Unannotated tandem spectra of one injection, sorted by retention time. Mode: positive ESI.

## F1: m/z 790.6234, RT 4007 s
184.0612 100
185.0366 11
186.1067 2
605.7444 19
649.6738 14
730.6623 3
731.6980 3
747.7084 8
772.8809 2

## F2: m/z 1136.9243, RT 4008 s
351.2325 2
379.1604 6
491.4050 4
509.3704 7
621.5159 30
627.7698 3
635.5380 16
732.0589 4
733.6093 38
746.0419 4
747.1731 12
747.8053 23
768.7957 4
862.3535 6
863.6836 32
876.2151 9
877.7151 53
974.7790 5
975.9244 18
988.2617 8
989.2521 29
989.9391 100
1118.2483 5
1119.3439 12
1120.1064 13

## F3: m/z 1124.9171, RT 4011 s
495.9969 2
609.3890 3
622.4413 8
623.5223 3
720.4302 3
721.6586 6
734.4869 11
735.6215 12
805.8537 2
819.8815 4
851.7172 6
863.6239 5
864.8379 17
865.8145 19
949.8185 7
962.2544 3
963.5223 7
964.1328 5
976.0901 9
977.0415 44
977.9044 100
994.9272 4
1037.0902 2
1065.2775 3
1066.9128 3
1106.9083 17
1107.9303 20

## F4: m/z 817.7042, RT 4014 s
184.0423 100
185.0084 28
186.0147 10
798.9999 2
799.8790 27

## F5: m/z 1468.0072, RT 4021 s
599.6293 16
603.7733 14
616.6403 34
618.5969 16
635.8949 27
717.3627 26
721.9979 21
734.7648 17
778.9420 38
851.7903 40
865.3768 24
866.7123 68
867.8174 51
868.5377 12
869.4935 39
871.5192 23
874.6477 21
877.9702 15
878.7241 19
890.7656 15
891.8647 19
892.7327 56
894.9504 23
1092.2798 32
1138.8168 22
1147.1462 28
1153.9435 25
1212.9176 16
1348.4702 23
1373.2554 30
1381.4719 29
1410.2216 34
1423.4047 36
1437.0084 24
1451.4756 100
1460.6531 23

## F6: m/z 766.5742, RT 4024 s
184.0079 100
480.5609 3
526.5321 12
625.6337 73
641.8862 2
642.8732 3
706.8716 2
707.6473 28
723.6973 4
748.8140 3
749.7420 3

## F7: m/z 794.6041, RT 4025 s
184.0226 100
185.0196 3
508.6193 2
526.4737 12
611.7470 2
651.7643 2
652.9303 4
653.7258 100
734.7820 5
735.7022 62
736.7095 3
776.3596 4
777.0750 3

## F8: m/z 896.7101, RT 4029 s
203.1062 5
215.1652 6
217.1478 8
231.2144 7
243.1303 8
245.1574 9
257.1591 6
259.1375 8
271.2313 10
273.1630 5
301.2923 6
307.1196 7
313.3022 6
325.3339 6
327.3481 6
341.3093 8
395.4881 7
477.4944 6
523.5250 6
525.4123 10
545.6481 9
591.6098 7
593.5417 8
605.5854 7
613.6519 8
619.5746 8
661.6130 8
711.6710 8
729.7614 9
755.7873 8
797.7969 12
836.5419 6
837.7379 8
838.7245 10
879.0494 11
879.7971 100

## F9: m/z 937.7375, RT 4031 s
95.0856 5
104.1067 76
107.0847 4
121.1013 4
135.1161 4
184.0728 26
225.1001 5
229.9552 44
245.9860 21
246.9327 5
248.0024 11
262.2527 62
263.9967 73
264.2682 39
306.0035 18
376.3935 30
392.3912 8
412.2939 7
430.3006 14
450.1728 11
456.3170 78
554.2955 6
580.3102 42
596.6155 12
612.6147 4
614.3474 9
614.6209 11
637.3688 10
639.3832 100
676.5358 60
694.5415 6
774.5227 4
800.5290 45
818.5378 65
859.5980 5
860.5482 26

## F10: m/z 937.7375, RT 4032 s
306.0444 3
618.6937 2
638.6000 4
639.5526 99
640.5503 3
818.8273 5
849.9258 2
859.8743 4
877.7917 100
878.7328 14
895.6655 10
902.9854 3
919.8044 41
920.8786 3

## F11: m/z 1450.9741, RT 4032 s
95.0851 6
108.8751 2
123.1163 3
176.9926 5
256.9580 12
265.2530 4
269.9435 2
274.9687 100
278.9399 6
296.9496 6
316.9997 3
389.6573 3
431.3388 2
438.8681 2
577.5187 53
578.5206 7
601.5178 50
604.2700 3
693.3810 3
697.2227 3
720.4823 3
874.4676 6
875.4822 3
879.7653 3
1265.4612 3
1270.5862 3

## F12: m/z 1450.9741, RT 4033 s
577.5807 36
599.7062 2
601.6226 45
602.5742 4
833.6058 4
849.7651 6
851.5094 81
852.1891 4
853.6904 2
855.6948 4
856.7213 7
857.6965 8
873.6389 9
874.6051 15
875.5933 100
876.6333 4
877.6716 4
1169.8903 2
1195.9519 3
1433.5409 2

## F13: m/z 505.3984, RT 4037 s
111.0882 19
123.1447 11
135.0264 10
139.1108 17
149.1159 10
151.1739 8
177.1787 7
179.2278 8
185.1814 10
191.1537 28
195.1861 12
209.2410 81
227.1857 100
235.2236 10
237.2889 20
255.3151 34
277.2836 13
281.2857 13
343.2976 16
349.3362 7
357.4413 8
403.6943 10
405.2144 11
418.4876 10
420.8092 9
427.5164 13
433.4022 12
443.5129 10
446.4392 23
449.7289 12
463.3630 8
473.6739 10
475.4249 14
486.7325 17
497.0303 49

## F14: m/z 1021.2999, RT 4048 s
104.1069 3
184.0724 7
250.2529 6
262.2554 2
264.2685 8
288.1555 2
328.9575 26
329.9595 49
330.9603 100
348.9698 4
388.0316 23
389.0331 47
390.0337 94
407.0456 3
408.0456 7
550.2011 4
560.5754 8
561.5754 5
562.5858 6
574.3494 4
600.3706 5
612.6133 4
658.5487 7
659.5584 10
660.5612 9
679.2702 3
807.5886 4
808.5812 10
819.5762 10
820.5828 29
837.5925 4
838.5924 10
918.5594 6
953.7081 2
961.5792 4
962.5869 12

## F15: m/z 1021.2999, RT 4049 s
329.0706 3
330.0753 4
330.9791 12
388.2256 5
389.1205 14
390.1095 26
612.9156 2
613.7304 14
614.7387 2
627.7519 8
628.6943 3
630.7529 3
631.7198 3
641.7374 2
658.7491 33
659.7736 38
660.7728 18
661.8536 4
837.7038 9
838.8284 10
881.9547 2
960.8826 2
961.7711 47
962.8149 100
963.5292 2
1002.9619 18
1003.9915 19

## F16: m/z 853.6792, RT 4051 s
184.0933 8
483.2906 3
537.8875 3
543.9892 3
548.7724 2
551.8718 4
552.5180 2
556.6946 3
566.6495 3
568.8821 2
570.7516 3
579.7820 3
581.2767 2
594.7260 4
597.5870 3
598.8544 2
624.6468 3
670.6678 3
711.7621 5
712.8697 26
768.9094 6
793.5507 16
794.7703 100
796.0390 5
810.8806 15
817.0087 2
823.6262 3
824.9849 5
825.9067 2
835.0914 7
836.0204 13
836.8451 8
844.9439 5

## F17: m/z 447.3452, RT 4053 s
83.1170 2
85.0573 27
99.0406 21
141.0491 91
148.9383 8
166.9223 2
289.1221 100
307.1965 38
429.4376 5

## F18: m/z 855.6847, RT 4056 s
445.5275 6
478.5026 7
493.4254 8
522.3185 6
533.5761 6
539.4402 7
554.5374 10
555.6694 6
557.5931 6
573.5717 10
577.7063 7
581.6636 11
582.7552 6
599.6576 15
613.7884 6
616.1354 6
633.7994 6
646.7762 6
672.6511 9
692.8011 37
713.1556 7
714.1928 11
714.9792 25
725.7242 7
731.8910 6
769.8667 9
770.8257 10
795.8009 32
796.7374 100
797.7584 28
825.7812 7
836.9810 16
837.9836 89
838.9418 37
839.9433 7
846.3448 11

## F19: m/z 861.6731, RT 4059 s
197.0580 38
233.1264 13
339.3152 9
355.2380 52
477.5024 10
531.5128 9
573.6077 10
587.5680 13
601.6885 16
602.7426 20
609.6159 9
627.6464 10
629.6689 11
643.7146 13
651.7570 14
655.6564 9
665.6602 9
669.4894 12
677.7899 10
683.6423 11
711.7513 10
723.7996 15
725.7141 10
737.7503 14
751.7400 14
765.8104 13
779.7549 13
791.8042 10
797.8361 10
802.8378 23
805.8585 10
811.8661 35
829.8189 79
830.8152 14
843.7698 100
844.7615 10

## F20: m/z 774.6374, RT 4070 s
184.0272 100
184.9884 6
385.3382 4
390.3363 13
414.4355 3
505.4961 2
506.6146 3
633.6720 16
650.7817 3
731.6638 31
756.1994 5
756.9008 7
757.8426 4

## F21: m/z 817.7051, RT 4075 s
184.0250 100
185.0416 21
186.0059 7
520.5770 2
600.6396 3
758.6840 3
799.2175 3
799.9186 24
800.8698 6

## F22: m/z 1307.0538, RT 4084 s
415.1342 3
433.1300 13
451.2705 9
563.2294 31
674.6531 3
675.4885 22
693.4961 8
791.3528 3
803.5499 4
804.4174 8
805.5648 93
819.5797 2
903.6544 4
916.5541 25
917.7265 100
918.3931 3
931.7320 2
1045.7023 3
1046.8616 13
1047.8167 54
1158.2900 5
1159.4786 31
1160.1064 46
1288.5651 3
1289.3827 5
1290.2104 4

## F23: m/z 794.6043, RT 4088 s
184.0082 80
508.5543 4
526.5029 5
589.7219 2
611.7650 3
651.7271 2
652.8571 4
653.7004 100
734.7905 6
735.6769 61
736.7862 3
776.9433 4

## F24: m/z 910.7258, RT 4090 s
211.0311 36
212.0591 11
241.0747 6
504.4577 22
565.5463 13
586.5907 7
593.3568 8
599.8051 6
611.4792 11
612.5877 8
623.6640 12
625.8076 19
626.5478 13
627.7823 10
628.7231 6
640.7692 7
649.7902 8
650.7407 22
651.6389 34
654.6075 9
668.8878 14
682.7944 12
846.8375 13
847.8114 12
850.0885 13
850.7949 80
851.8146 12
860.8328 13
861.8279 9
863.7681 9
878.0323 10
878.8574 100
879.9551 13
892.0085 18
892.9971 58
893.9692 26

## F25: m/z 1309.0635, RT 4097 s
433.0839 9
434.1267 8
451.1800 9
563.3835 13
564.2668 15
565.1603 11
674.8492 6
675.6557 11
676.6277 20
677.5967 10
681.0037 5
694.6802 11
695.5638 6
793.7188 23
805.1058 7
805.8318 20
806.7331 62
807.6418 70
904.7325 6
905.9131 16
916.9153 8
918.0505 39
918.8497 86
919.7786 96
1035.9667 8
1048.0740 20
1049.0612 43
1049.8657 46
1050.6403 5
1133.6832 5
1148.2358 5
1160.2347 15
1161.1229 36
1162.0499 100
1290.4636 8
1291.2961 10

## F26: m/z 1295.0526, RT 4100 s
403.2129 5
421.3546 5
505.4642 6
551.2744 11
663.5190 8
793.6523 62
807.4322 10
859.9346 4
875.0147 16
877.8194 6
903.8822 8
904.7996 13
905.6204 61
919.5825 5
978.6681 6
989.6924 9
1007.8159 7
1017.9639 12
1034.5939 10
1035.8479 37
1043.0122 5
1064.3964 5
1118.7004 10
1119.5068 24
1120.1863 18
1130.0922 4
1146.3376 12
1147.0840 41
1148.0575 100
1232.5231 6
1235.1937 5
1259.3273 6
1263.9689 7
1276.5391 7
1277.4711 20
1278.2740 5

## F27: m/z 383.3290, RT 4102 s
143.1387 3
145.0331 3
157.1745 3
159.0618 3
163.1419 8
177.1280 5
185.1549 3
189.0581 2
191.2470 3
215.2174 3
217.1853 2
239.2484 6
243.2246 4
253.2289 5
257.2697 3
271.2030 5
283.3238 3
285.3098 4
287.3018 4
289.3327 4
297.2671 2
322.7627 2
323.3688 15
325.2523 5
327.1758 28
328.0540 3
341.4111 5
347.1610 3
355.3178 7
365.3801 100
366.4182 9

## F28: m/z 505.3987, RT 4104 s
123.0465 4
153.1051 3
179.1323 8
184.1091 4
213.2368 4
227.2548 4
229.1309 9
281.3483 6
287.3500 4
297.1705 3
321.2906 4
335.3742 4
347.6615 6
354.2031 4
369.3820 6
371.0580 8
375.4034 5
383.3064 4
391.7908 3
407.5016 5
417.3582 9
428.5273 4
435.4840 9
439.7375 8
443.4155 4
445.3938 34
446.3866 10
447.4837 13
449.4480 11
459.3787 17
460.2833 5
463.4452 10
487.4394 100
488.3680 17
489.1223 8
497.2291 18

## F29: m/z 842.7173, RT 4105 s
184.0333 13
543.5799 9
545.5574 25
547.6013 24
549.6957 4
569.5997 13
571.6046 8
573.6547 14
575.6664 16
597.6380 12
599.6562 13
601.6741 46
603.6954 2
657.8115 3
783.7816 4
807.8484 11
825.8300 100
826.5939 3

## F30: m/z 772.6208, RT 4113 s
184.0036 100
184.9534 3
489.5752 5
504.4761 10
508.5489 3
515.5501 5
516.5407 2
517.5479 4
543.5815 4
544.6340 2
571.6063 5
599.6851 4
600.6567 3
631.7100 10
712.6987 6
713.8402 2
729.7355 9
754.9355 4
755.8508 2

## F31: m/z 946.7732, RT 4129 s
293.2231 3
294.2843 2
311.2836 4
312.2743 4
337.3065 5
338.3068 5
339.3266 2
598.7072 4
599.6712 42
600.6555 100
601.6510 68
602.6517 5
603.7411 4
623.6656 7
624.6896 16
625.6506 10
626.6862 2
646.6699 3
647.6525 12
648.6588 30
649.6780 23
650.6949 3
910.8948 3
911.9385 6
928.8927 31
929.9241 68

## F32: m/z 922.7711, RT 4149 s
287.3429 3
288.3567 2
337.3531 3
338.3281 3
339.4147 2
573.6648 3
574.7567 6
575.7750 4
576.7532 3
577.6348 2
598.7525 2
599.7197 27
600.7000 70
601.6770 58
602.7122 36
603.6981 24
621.7326 4
622.6710 9
623.6892 16
624.6869 29
625.6934 20
626.7183 5
627.7969 5
648.6647 5
649.8047 3
837.8778 3
886.9894 4
887.9210 8
904.9448 43
905.9455 100
906.6397 3

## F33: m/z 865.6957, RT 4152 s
95.0851 2
109.1007 2
121.1010 1
123.1166 1
149.1323 2
197.0806 54
198.0839 18
199.0859 3
215.1794 1
833.6794 1
834.6823 1
865.6973 100

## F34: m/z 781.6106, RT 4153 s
197.0123 100
237.1369 8
393.3871 6
407.4389 5
461.5060 6
495.4966 5
507.4946 9
509.5275 19
510.5532 13
521.5988 10
522.5906 7
523.5572 8
524.5203 6
529.5161 12
535.5320 9
536.6318 5
537.6248 6
549.5331 6
563.5236 5
571.6504 14
583.6680 6
585.6496 19
589.5147 6
597.7437 15
603.6524 8
631.6039 7
645.6984 7
657.6169 7
671.6249 11
685.6519 10
699.6130 16
721.6058 7
722.6779 8
725.7095 5
749.7230 31
763.7878 19

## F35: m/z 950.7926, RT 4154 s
351.3762 7
599.6781 4
600.7683 2
621.6494 87
622.6508 56
623.5938 15
624.7009 3
643.8021 3
645.6574 100
646.6858 75
647.7863 15
671.7781 9
672.7698 2
693.6639 88
694.6804 69
695.6832 14
890.8517 3
932.3671 3
933.1106 6
933.9970 6

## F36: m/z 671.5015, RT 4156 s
189.1652 3
197.0166 100
201.1736 3
203.1192 4
211.1198 4
227.1679 4
229.1673 5
231.1885 4
237.0773 7
269.1945 6
283.1931 4
385.2660 7
419.4319 9
461.4974 14
473.5325 6
475.5323 19
479.4779 4
487.5208 12
507.4547 6
509.5675 4
521.4320 4
535.4298 3
547.5652 7
549.5399 4
561.4941 6
575.5244 11
589.5608 6
601.5998 4
607.5685 3
615.6860 4
621.6482 4
629.6299 4
639.5919 36
640.6749 5
643.6631 8
653.5974 26

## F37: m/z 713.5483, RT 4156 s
154.0411 3
189.1601 3
197.0181 100
203.1386 4
229.2173 4
237.0887 10
243.2451 3
271.2453 4
285.2873 3
311.3008 4
325.3475 3
367.3633 4
421.4772 3
429.4367 4
441.3627 3
461.5000 9
467.4473 3
495.5074 3
503.5371 14
507.4175 4
509.4537 5
515.5908 5
517.5807 14
521.5326 3
529.5778 12
535.4917 6
549.5206 5
563.5352 5
577.6174 6
589.5500 4
603.5402 8
617.5966 8
631.6104 15
643.7496 4
681.6434 26
695.6352 19

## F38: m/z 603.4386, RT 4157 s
169.1323 4
189.1834 3
197.0604 100
203.1490 3
211.1844 3
215.2688 4
229.2801 5
231.2100 3
235.1707 3
237.1133 10
257.2783 4
261.1114 3
265.2947 3
271.3272 3
283.3361 6
285.3569 3
325.3867 3
327.3254 3
351.3692 8
393.3980 7
405.4178 3
439.4237 3
441.4201 4
453.4074 3
465.5305 3
467.4270 3
479.3955 4
493.4749 5
507.4588 11
521.5863 5
533.4834 6
539.4989 3
547.5958 3
571.5383 33
575.6228 6
585.6064 25

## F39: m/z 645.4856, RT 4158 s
163.0424 3
169.0338 3
173.0482 4
189.1256 3
197.0381 100
203.1302 5
211.0902 4
229.2425 3
231.1391 3
235.2368 3
237.0771 7
243.2382 3
257.2603 3
261.2030 3
271.3388 4
285.3026 3
341.4183 4
367.3395 3
393.4730 6
435.4709 11
441.4807 4
449.5365 13
461.4913 9
467.3099 3
481.5282 4
495.5063 4
507.4660 3
509.4427 4
521.4362 4
535.5562 8
537.5139 3
549.5596 8
563.5079 10
575.5765 5
613.6498 27
627.6061 25

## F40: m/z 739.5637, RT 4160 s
197.0133 100
215.1709 6
217.2166 5
229.1506 4
237.1632 8
257.2096 5
283.1759 6
325.3478 5
327.3377 4
337.3611 4
379.3850 7
419.4468 5
475.4430 5
481.4778 5
507.4883 5
529.6506 15
535.5670 5
541.6271 10
543.6045 24
549.5965 5
555.6102 17
575.6571 5
577.5540 6
589.5163 6
615.5339 6
629.5357 7
643.6054 12
657.6343 10
669.6145 5
675.6661 5
683.7535 6
689.7195 5
707.6836 49
708.7712 5
711.7125 9
721.6878 29

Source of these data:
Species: Papio anubis
Mass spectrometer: LTQ Orbitrap Velos (Thermo Scientific)
Study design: Study of how moderate maternal nutrient restriction causing intrauterine growth restriction affects fetal baboon cardiac tissue. Lipidomics of fetal heart tissue was done, with fetuses from control-fed or 70% diet-restricted mothers.
Material: fetal cardiac tissue
Data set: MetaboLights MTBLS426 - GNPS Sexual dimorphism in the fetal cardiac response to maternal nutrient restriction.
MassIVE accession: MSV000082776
